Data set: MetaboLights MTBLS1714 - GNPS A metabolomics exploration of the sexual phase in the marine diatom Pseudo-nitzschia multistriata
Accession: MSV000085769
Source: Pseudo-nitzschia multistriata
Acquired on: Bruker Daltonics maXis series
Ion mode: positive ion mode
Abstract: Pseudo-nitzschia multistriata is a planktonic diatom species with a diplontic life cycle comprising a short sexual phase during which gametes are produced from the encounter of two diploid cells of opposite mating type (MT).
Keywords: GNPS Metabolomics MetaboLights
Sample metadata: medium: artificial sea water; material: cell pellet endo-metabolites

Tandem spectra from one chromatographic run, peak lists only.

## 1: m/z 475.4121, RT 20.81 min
475.4121   100; 473.3958   18; 473.3573   6; 418.3747   7; 417.3705   27

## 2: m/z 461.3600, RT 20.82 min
461.3595   100; 459.3802   31; 459.3440   3; 421.2714   7; 408.2227   4; 407.2193   33; 235.1312   3

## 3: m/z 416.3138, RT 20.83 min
416.3135   100; 138.0917   11; 110.0966   5

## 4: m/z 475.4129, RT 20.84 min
475.4127   100; 473.3968   19; 473.3448   12; 418.3739   6; 417.3704   26

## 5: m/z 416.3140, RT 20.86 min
416.3136   100; 138.0912   11; 110.0968   4

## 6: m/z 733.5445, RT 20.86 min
733.5432   100; 393.2975   9; 226.9517   4

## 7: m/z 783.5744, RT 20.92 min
414.2701   14; 413.2668   50; 394.3014   23; 393.3344   8; 393.2980   100

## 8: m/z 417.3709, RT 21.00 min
417.3706   100; 415.3554   12

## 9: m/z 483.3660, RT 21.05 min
483.3663   100; 481.3505   2

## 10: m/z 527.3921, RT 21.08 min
527.3918   100; 525.3746   4

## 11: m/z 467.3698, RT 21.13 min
467.3714   100; 465.3911   8

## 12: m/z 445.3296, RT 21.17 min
445.3299   100; 443.3354   10

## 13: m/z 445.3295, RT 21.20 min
445.3292   100; 443.3350   21

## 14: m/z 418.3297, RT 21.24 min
418.3293   100; 140.1071   19; 97.0652   2; 96.0806   1; 69.0694   2

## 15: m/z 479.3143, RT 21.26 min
434.3074   5; 433.3044   32; 432.3010   100; 417.2766   6; 392.2304   12; 391.2255   33; 381.2046   8

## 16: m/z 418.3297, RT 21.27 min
418.3302   100; 141.1108   2; 140.1074   25; 97.0647   1; 69.0696   1

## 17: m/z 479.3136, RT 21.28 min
477.4291   5; 433.3038   29; 432.3004   100; 417.2769   5; 392.2291   9; 391.2248   35; 381.2040   8

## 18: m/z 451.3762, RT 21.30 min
451.3763   100; 449.3951   2; 449.3419   2; 395.2182   1; 342.1401   1; 341.1362   12; 124.0868   3

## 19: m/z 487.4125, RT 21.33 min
487.4127   100; 485.3963   15; 485.3612   3; 375.2079   1; 124.0874   2

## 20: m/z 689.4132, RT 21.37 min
689.4140   9; 412.1197   22; 411.1164   100; 380.0942   9; 379.0903   40

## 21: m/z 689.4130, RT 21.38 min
689.4130   11; 412.1197   24; 411.1167   100; 380.0937   11; 379.0901   50

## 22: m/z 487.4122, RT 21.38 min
487.4120   100; 485.3959   9; 485.3600   7; 208.0578   1

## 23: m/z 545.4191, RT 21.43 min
545.4168   100; 543.4386   36; 457.4382   5

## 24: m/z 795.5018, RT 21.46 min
795.5013   100; 793.4847   2; 545.3099   2; 491.2615   5; 97.0286   2; 91.0547   2

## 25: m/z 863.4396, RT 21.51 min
863.4380   100; 861.4842   1; 848.4127   1; 847.4073   3; 797.5049   4; 797.4454   1; 796.5039   15; 795.5013   30; 479.2332   1; 182.0305   1; 181.0265   25; 147.1163   3; 98.9851   1; 83.0490   3

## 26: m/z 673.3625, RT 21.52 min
673.3632   100; 671.5197   2

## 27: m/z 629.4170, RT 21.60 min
629.4177   100; 627.4942   3; 627.4560   4; 381.2406   3; 327.1930   4; 326.2159   4; 325.2132   6; 305.2118   3

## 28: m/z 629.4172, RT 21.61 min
629.4182   100; 327.1933   7; 325.2129   5; 124.0869   4

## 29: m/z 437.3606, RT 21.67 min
437.3611   100; 435.3820   5

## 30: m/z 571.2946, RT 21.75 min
571.2949   100; 569.4498   8

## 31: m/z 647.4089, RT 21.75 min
647.4045   100; 645.5041   4; 645.3656   5; 579.4033   5; 381.3334   6

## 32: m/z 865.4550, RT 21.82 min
865.4537   100; 798.4498   3; 797.4463   8; 181.0261   15

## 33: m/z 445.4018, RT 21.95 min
445.4023   100; 443.3858   21; 443.3347   32; 138.0919   8

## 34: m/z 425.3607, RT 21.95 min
425.3606   100; 423.3803   4; 423.3447   20

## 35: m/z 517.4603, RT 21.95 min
517.4597   100; 515.4435   43; 515.4094   5; 464.2846   5; 463.2824   27; 460.4210   5; 459.4187   17; 457.4035   4

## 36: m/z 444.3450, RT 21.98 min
444.3449   100; 168.1380   3; 138.0918   9; 110.0965   4

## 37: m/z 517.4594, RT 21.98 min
517.4586   100; 515.4445   36; 515.4125   6; 464.2852   10; 463.2818   66; 460.4213   5; 459.4169   14

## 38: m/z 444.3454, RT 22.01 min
444.3444   100; 168.1385   12; 138.0915   12; 112.0756   4

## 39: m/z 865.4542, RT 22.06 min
865.4552   100; 809.3887   1; 798.5225   1; 797.5176   4; 451.3762   1; 437.3613   2; 181.0271   6; 147.1173   1

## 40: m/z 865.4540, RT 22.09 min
865.4560   100; 797.5179   3; 797.4470   4; 451.3761   3; 181.0269   9

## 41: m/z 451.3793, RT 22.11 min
451.3766   100; 449.3953   1; 449.3603   1; 196.1396   1; 195.1363   8

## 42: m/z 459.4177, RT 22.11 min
459.4176   100; 457.4015   17; 457.3499   6

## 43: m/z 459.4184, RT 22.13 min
459.4184   100; 457.4022   11; 457.3499   3; 160.0499   1

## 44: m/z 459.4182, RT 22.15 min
459.4183   100; 457.4032   13; 457.3503   6; 160.0507   3

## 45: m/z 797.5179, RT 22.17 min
797.5174   100; 495.2923   6

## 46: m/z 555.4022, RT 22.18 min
555.4022   100; 553.4797   7; 327.1937   4; 285.2422   5; 271.1673   6; 256.1248   4; 255.1211   6; 197.0801   4

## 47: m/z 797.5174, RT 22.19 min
797.5174   100; 495.2934   4

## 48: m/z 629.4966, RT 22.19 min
629.4982   100; 627.5283   8; 627.4977   5

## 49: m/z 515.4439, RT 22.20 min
515.4433   100; 513.4280   14; 237.1104   27; 194.1237   9; 193.1201   87

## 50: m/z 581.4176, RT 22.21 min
581.4176   100; 327.1935   3; 271.1676   4

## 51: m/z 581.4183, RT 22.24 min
581.4174   100; 283.1751   3; 133.0866   3; 89.0606   3

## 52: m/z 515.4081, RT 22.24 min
515.4061   6; 513.4258   7; 237.1098   32; 194.1233   9; 193.1200   100

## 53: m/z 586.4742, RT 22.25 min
586.4747   100; 529.4592   7

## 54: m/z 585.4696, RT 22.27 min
585.4713   100; 583.4686   5

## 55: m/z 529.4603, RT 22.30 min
529.4586   100; 527.4426   27; 311.1369   3; 294.1288   3; 293.1262   23; 275.1158   3

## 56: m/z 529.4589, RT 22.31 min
529.4600   100; 527.4442   13; 311.1352   2; 294.1297   2; 293.1267   20; 275.1159   2

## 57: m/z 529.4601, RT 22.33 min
529.4594   100; 527.4437   6; 311.1373   3; 294.1293   2; 293.1269   24; 275.1161   4

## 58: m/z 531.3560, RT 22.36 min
531.3558   53; 529.4590   100; 311.1372   11; 294.1302   14; 293.1263   95; 275.1161   13

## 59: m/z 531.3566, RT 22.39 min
531.3559   53; 529.4594   66; 311.1370   12; 294.1302   17; 293.1267   100; 275.1161   12

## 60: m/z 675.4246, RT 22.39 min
675.4244   100; 673.5364   4

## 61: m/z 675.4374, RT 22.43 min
675.4357   100; 673.5341   3; 607.4329   3

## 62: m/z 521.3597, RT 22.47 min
519.4724   11; 519.4366   7; 434.3042   5; 433.3027   31; 432.2992   100; 417.2765   6; 392.2285   18; 391.2240   55

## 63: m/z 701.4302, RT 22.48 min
701.4283   100; 699.5491   2; 634.4498   3; 633.4468   7; 629.3334   4; 226.9503   3; 90.9767   2

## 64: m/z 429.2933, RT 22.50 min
395.3147   4; 394.3196   25; 393.3169   100; 325.2512   16; 324.2465   61; 226.9528   15; 165.0913   6; 158.9643   14; 90.9768   13

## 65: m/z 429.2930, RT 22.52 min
394.3200   26; 393.3169   100; 325.2507   16; 324.2462   65; 226.9518   14; 158.9642   13; 90.9767   10

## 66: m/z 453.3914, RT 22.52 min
453.3916   100; 451.4124   31; 407.3124   2; 304.2754   3; 303.2718   10; 105.0471   2; 69.0703   2

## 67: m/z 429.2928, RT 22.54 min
395.3131   5; 394.3195   25; 393.3162   100; 325.2512   13; 324.2458   59; 226.9520   7; 158.9638   5; 90.9766   5

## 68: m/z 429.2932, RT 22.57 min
394.3193   26; 393.3169   100; 325.2507   14; 324.2461   54; 226.9517   11; 158.9643   10; 90.9770   7

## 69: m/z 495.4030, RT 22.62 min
495.4030   100; 493.4229   4

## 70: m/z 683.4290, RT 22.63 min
683.4280   28; 629.3735   10; 628.3684   41; 627.3660   100

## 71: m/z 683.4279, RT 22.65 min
683.4281   27; 629.3732   7; 628.3692   39; 627.3657   100

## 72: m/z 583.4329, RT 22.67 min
583.4331   100; 581.4771   13

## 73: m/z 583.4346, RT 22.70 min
583.4332   100; 581.4753   18; 329.2080   4; 255.1209   5

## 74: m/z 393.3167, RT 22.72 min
393.3168   69; 325.2520   26; 324.2466   100; 323.2388   6
